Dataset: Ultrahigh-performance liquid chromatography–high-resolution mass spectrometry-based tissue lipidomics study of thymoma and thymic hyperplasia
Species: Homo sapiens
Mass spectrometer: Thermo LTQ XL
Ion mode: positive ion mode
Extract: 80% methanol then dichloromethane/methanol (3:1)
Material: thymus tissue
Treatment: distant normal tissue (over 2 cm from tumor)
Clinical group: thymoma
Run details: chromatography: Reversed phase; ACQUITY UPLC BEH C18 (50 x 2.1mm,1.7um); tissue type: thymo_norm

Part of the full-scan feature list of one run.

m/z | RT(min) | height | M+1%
396.330 | 0.80 | 6.0e3 | -
528.407 | 0.80 | 5.3e3 | -
854.581 | 0.80 | 4.3e3 | -
380.278 | 0.80 | 3.9e3 | -
375.357 | 0.82 | 6.2e4 | 14
372.346 | 0.82 | 6.0e4 | 11
434.168 | 0.82 | 5.0e4 | 14
356.279 | 0.82 | 4.5e4 | -
799.326 | 0.82 | 3.2e4 | 61
316.320 | 0.82 | 2.8e4 | -
428.336 | 0.82 | 2.7e4 | -
270.243 | 0.82 | 2.4e4 | -
384.310 | 0.82 | 2.3e4 | -
722.501 | 0.82 | 1.3e4 | -
588.475 | 0.82 | 1.0e4 | -
348.289 | 0.82 | 9.9e3 | -
396.273 | 0.82 | 8.6e3 | -
766.526 | 0.82 | 8.5e3 | -
358.331 | 0.82 | 8.0e3 | -
292.240 | 0.82 | 7.9e3 | -
325.321 | 0.82 | 7.5e3 | -
424.362 | 0.82 | 7.3e3 | -
392.106 | 0.82 | 6.2e3 | -
347.305 | 0.82 | 5.5e3 | -
398.361 | 0.82 | 5.4e3 | -
440.357 | 0.82 | 4.4e3 | -
298.274 | 0.83 | 5.3e4 | 13
417.403 | 0.83 | 3.0e4 | -
634.449 | 0.83 | 2.5e4 | 22
1027.575 | 0.83 | 2.3e4 | 47
678.475 | 0.83 | 1.7e4 | 31
284.295 | 0.83 | 1.6e4 | -
352.304 | 0.83 | 1.0e4 | -
462.413 | 0.83 | 8.9e3 | -
308.294 | 0.83 | 7.4e3 | -
392.314 | 0.83 | 7.1e3 | -
344.334 | 0.83 | 6.7e3 | -
542.319 | 0.83 | 5.9e3 | -
342.372 | 0.85 | 3.9e4 | 20
424.304 | 0.85 | 3.2e4 | 18
